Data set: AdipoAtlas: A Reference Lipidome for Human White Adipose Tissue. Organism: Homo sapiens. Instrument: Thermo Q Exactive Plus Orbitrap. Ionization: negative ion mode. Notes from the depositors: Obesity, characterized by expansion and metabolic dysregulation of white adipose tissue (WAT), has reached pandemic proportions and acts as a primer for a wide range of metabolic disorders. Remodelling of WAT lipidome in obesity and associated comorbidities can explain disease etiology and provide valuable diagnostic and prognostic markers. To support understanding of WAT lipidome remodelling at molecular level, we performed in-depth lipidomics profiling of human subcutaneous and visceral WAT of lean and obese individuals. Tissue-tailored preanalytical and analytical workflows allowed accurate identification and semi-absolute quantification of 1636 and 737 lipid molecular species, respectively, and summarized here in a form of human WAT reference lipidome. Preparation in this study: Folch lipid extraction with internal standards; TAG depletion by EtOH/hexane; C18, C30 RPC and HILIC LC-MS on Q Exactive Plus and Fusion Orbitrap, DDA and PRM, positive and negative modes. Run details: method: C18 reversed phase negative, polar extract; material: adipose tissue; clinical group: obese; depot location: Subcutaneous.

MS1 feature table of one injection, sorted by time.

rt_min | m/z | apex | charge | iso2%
18.89 | 300.902 | 4.8e4 | - | -
18.89 | 926.571 | 4.4e4 | 1 | -
18.89 | 650.868 | 3.8e4 | - | -
18.89 | 508.876 | 3.7e4 | - | -
18.89 | 170.944 | 3.4e4 | - | -
18.89 | 908.600 | 3.1e4 | 1 | -
18.89 | 504.864 | 3.1e4 | - | -
18.90 | 254.917 | 9.1e4 | - | -
18.90 | 308.916 | 4.6e4 | - | -
18.91 | 322.904 | 5.9e4 | - | -
18.91 | 240.929 | 4.7e4 | - | -
18.92 | 726.544 | 6.3e5 | 1 | -
18.92 | 226.966 | 3.4e5 | - | -
18.92 | 452.923 | 2.4e5 | 1 | -
18.92 | 306.919 | 1.4e5 | - | -
18.92 | 520.910 | 1.3e5 | - | -
18.92 | 794.531 | 1.3e5 | 1 | -
18.92 | 588.897 | 7.0e4 | - | -
18.92 | 882.622 | 6.6e4 | 1 | -
18.92 | 862.519 | 5.3e4 | 1 | -
18.92 | 770.571 | 4.3e4 | - | -
18.92 | 510.881 | 4.1e4 | - | -
18.92 | 317.951 | 4.1e4 | - | -
18.92 | 390.892 | 3.3e4 | - | -
18.93 | 238.932 | 1.3e5 | - | -
18.93 | 436.877 | 3.1e4 | - | -
18.94 | 134.865 | 9.2e5 | - | -
18.94 | 728.550 | 7.0e4 | 1 | -
18.95 | 442.894 | 5.4e4 | - | -
19.00 | 636.557 | 4.2e5 | 1 | -
19.00 | 688.588 | 1.1e5 | 1 | -
19.00 | 626.528 | 6.8e4 | - | -
19.00 | 794.570 | 6.5e4 | 1 | -
19.01 | 226.966 | 3.3e5 | - | -
19.02 | 714.544 | 3.6e4 | - | -
19.04 | 992.637 | 5.9e4 | 1 | -
19.06 | 134.865 | 7.7e5 | - | -
19.06 | 748.528 | 9.5e4 | - | -
19.06 | 1059.621 | 4.8e4 | 1 | 21
19.07 | 991.634 | 1.1e5 | - | -
19.10 | 722.513 | 2.9e5 | 1 | 11
19.10 | 923.647 | 2.7e5 | 1 | 19
19.10 | 940.679 | 1.7e5 | 1 | 20
19.10 | 966.695 | 5.2e4 | 1 | 27
19.10 | 749.532 | 5.0e4 | - | -
19.10 | 1008.667 | 4.8e4 | 1 | -
19.10 | 845.631 | 3.2e4 | - | -
19.10 | 657.511 | 3.1e4 | - | -
19.13 | 226.966 | 2.4e5 | - | -
19.17 | 871.615 | 2.4e5 | 1 | 16
19.17 | 939.603 | 7.9e4 | 1 | 19
19.17 | 776.560 | 4.8e4 | 1 | -
19.17 | 1007.589 | 3.6e4 | 1 | -
19.17 | 608.562 | 3.6e4 | - | -
19.19 | 609.556 | 5.1e4 | - | -
19.19 | 852.657 | 3.9e4 | 1 | -
19.24 | 313.078 | 4.2e4 | - | -
19.24 | 239.059 | 4.2e4 | - | -
19.25 | 134.865 | 6.5e5 | - | -
19.25 | 900.594 | 3.9e5 | 1 | 19
19.25 | 806.592 | 3.6e5 | 1 | 13
19.25 | 752.560 | 2.4e5 | 1 | 11
19.25 | 831.650 | 1.6e5 | 1 | 8
19.25 | 969.585 | 9.0e4 | - | -
19.25 | 874.579 | 6.1e4 | - | -
19.25 | 822.578 | 5.0e4 | - | -
19.25 | 820.547 | 3.8e4 | 1 | -
19.25 | 743.604 | 3.5e4 | - | -
19.31 | 714.544 | 3.8e4 | 1 | -
19.31 | 890.566 | 3.1e4 | 1 | -
19.32 | 744.555 | 8.2e5 | 1 | 10
19.32 | 897.631 | 2.0e5 | 1 | 16
19.32 | 812.542 | 1.4e5 | 1 | 12
19.32 | 800.626 | 8.6e4 | 1 | 12
19.32 | 612.557 | 5.9e4 | 1 | -
19.32 | 880.529 | 4.8e4 | 1 | -
19.32 | 875.582 | 3.2e4 | 1 | -
19.33 | 968.582 | 1.6e5 | - | -
19.33 | 965.618 | 8.5e4 | 1 | 26
19.33 | 698.513 | 6.2e4 | 1 | -
19.34 | 1036.569 | 7.0e4 | 1 | 17
19.34 | 970.588 | 3.2e4 | - | -
19.34 | 819.615 | 3.1e4 | - | -
19.35 | 134.865 | 8.0e5 | - | -
19.38 | 676.588 | 5.7e4 | - | -
19.38 | 826.641 | 5.2e4 | - | -
19.38 | 1033.606 | 4.0e4 | - | -
19.38 | 1104.556 | 3.5e4 | - | -
19.42 | 858.623 | 8.0e4 | 1 | 17
19.42 | 451.291 | 6.1e4 | - | -
19.44 | 104.021 | 3.8e4 | - | -
19.45 | 160.976 | 1.2e5 | - | -
19.46 | 134.866 | 3.3e5 | - | -
19.46 | 105.017 | 7.9e4 | - | -
19.47 | 133.012 | 3.4e4 | - | -
19.52 | 624.557 | 8.3e4 | 1 | -
19.56 | 778.575 | 2.5e5 | 1 | -
19.56 | 846.563 | 5.6e4 | 1 | -
19.56 | 210.884 | 3.9e4 | - | -
19.57 | 100.905 | 1.7e5 | - | -
19.57 | 709.542 | 9.5e4 | 1 | -
19.57 | 293.176 | 7.5e4 | - | -
19.57 | 875.686 | 4.7e4 | 1 | -
19.57 | 716.523 | 4.7e4 | - | -
19.57 | 724.529 | 3.1e4 | 1 | -
19.61 | 629.491 | 4.2e4 | - | -
19.61 | 650.573 | 4.1e4 | 1 | -
19.61 | 665.536 | 3.1e4 | - | -
19.62 | 648.593 | 5.7e4 | 1 | -
19.62 | 655.507 | 4.3e4 | 1 | -
19.62 | 713.556 | 3.4e4 | - | -
19.62 | 101.934 | 3.1e4 | - | -
19.63 | 639.520 | 3.8e4 | 1 | -
19.64 | 160.976 | 1.5e5 | - | -
19.65 | 984.706 | 7.9e4 | 1 | -
19.66 | 766.539 | 9.8e4 | 1 | -
19.66 | 116.921 | 4.5e4 | - | -
19.67 | 658.517 | 5.3e4 | - | -
19.67 | 462.880 | 3.1e4 | - | -
19.68 | 160.976 | 1.4e5 | - | -
19.68 | 372.901 | 5.2e4 | - | -
19.69 | 683.527 | 2.6e5 | 1 | 12
19.69 | 712.553 | 8.2e4 | - | -
19.69 | 596.562 | 7.6e4 | 1 | -
19.69 | 682.531 | 7.0e4 | - | -
19.69 | 1178.777 | 6.5e4 | 1 | 22
19.69 | 424.911 | 4.2e4 | - | -
19.69 | 492.899 | 4.0e4 | - | -
19.69 | 644.851 | 3.9e4 | - | -
19.69 | 226.966 | 5.2e5 | - | -
19.69 | 158.975 | 4.1e5 | - | -
19.69 | 115.921 | 2.9e5 | - | -
19.69 | 100.933 | 2.1e5 | - | -
19.69 | 304.914 | 9.3e4 | - | -
19.69 | 527.447 | 9.1e4 | 1 | -
19.69 | 440.889 | 7.8e4 | - | -
19.69 | 576.864 | 5.6e4 | - | -
19.69 | 333.938 | 5.2e4 | - | -
19.69 | 159.975 | 5.1e4 | - | -
19.69 | 675.612 | 4.5e4 | - | -
19.69 | 379.922 | 4.2e4 | - | -
19.69 | 356.924 | 3.7e4 | - | -
19.69 | 526.866 | 3.5e4 | - | -
19.69 | 311.934 | 3.4e4 | - | -
19.69 | 394.892 | 3.4e4 | - | -
19.71 | 364.938 | 4.8e4 | - | -
19.72 | 582.881 | 1.8e5 | 1 | -
19.72 | 674.609 | 1.0e5 | - | -
19.72 | 376.903 | 4.8e4 | - | -
19.73 | 158.978 | 9.9e5 | - | -
19.73 | 384.935 | 7.1e5 | 1 | -
19.73 | 452.923 | 5.7e5 | 1 | -
19.73 | 520.910 | 3.6e5 | - | -
19.73 | 446.906 | 3.5e5 | 1 | -
19.73 | 514.893 | 2.7e5 | - | -
19.73 | 612.549 | 2.6e5 | 1 | 34
19.73 | 588.898 | 2.1e5 | - | -
19.73 | 100.904 | 1.3e5 | - | -
19.73 | 442.894 | 1.2e5 | - | -
19.73 | 656.885 | 9.2e4 | - | -
19.73 | 368.889 | 8.4e4 | - | -
19.73 | 430.928 | 8.0e4 | - | -
19.73 | 508.876 | 7.1e4 | - | -
19.73 | 468.896 | 6.7e4 | - | -
19.73 | 332.922 | 6.7e4 | - | -
19.73 | 390.892 | 6.6e4 | - | -
19.73 | 639.568 | 6.4e4 | 1 | -
19.73 | 657.512 | 6.4e4 | - | -
19.73 | 436.877 | 6.1e4 | - | -
19.73 | 498.916 | 6.1e4 | - | -
19.73 | 170.944 | 5.7e4 | - | -
19.73 | 400.909 | 5.6e4 | - | -
19.73 | 504.864 | 5.3e4 | - | -
19.73 | 724.872 | 4.9e4 | - | -
19.73 | 566.903 | 4.8e4 | 1 | -
19.73 | 805.645 | 3.9e4 | 1 | -
19.73 | 295.954 | 3.7e4 | - | -
19.73 | 316.887 | 3.6e4 | - | -
19.73 | 530.867 | 3.2e4 | - | -
19.73 | 370.886 | 3.1e4 | - | -
19.73 | 712.838 | 3.1e4 | - | -
19.74 | 306.919 | 2.6e5 | - | -
19.74 | 238.932 | 2.4e5 | - | -
19.74 | 374.906 | 1.5e5 | - | -
19.74 | 650.868 | 1.2e5 | 1 | -
19.74 | 322.904 | 1.1e5 | - | -
19.74 | 718.855 | 5.3e4 | - | -
19.74 | 458.879 | 4.6e4 | - | -
19.74 | 119.947 | 4.5e4 | - | -
19.74 | 401.925 | 3.5e4 | - | -
19.75 | 300.902 | 6.4e4 | - | -
19.75 | 197.963 | 3.8e4 | - | -
19.76 | 754.575 | 3.3e4 | - | -
19.76 | 521.913 | 3.5e4 | - | -
19.76 | 265.950 | 3.2e4 | - | -
19.77 | 512.878 | 3.7e4 | - | -
19.78 | 510.881 | 9.4e4 | - | -
19.78 | 308.916 | 9.0e4 | - | -
19.78 | 240.929 | 8.1e4 | - | -
19.78 | 146.966 | 4.0e4 | - | -
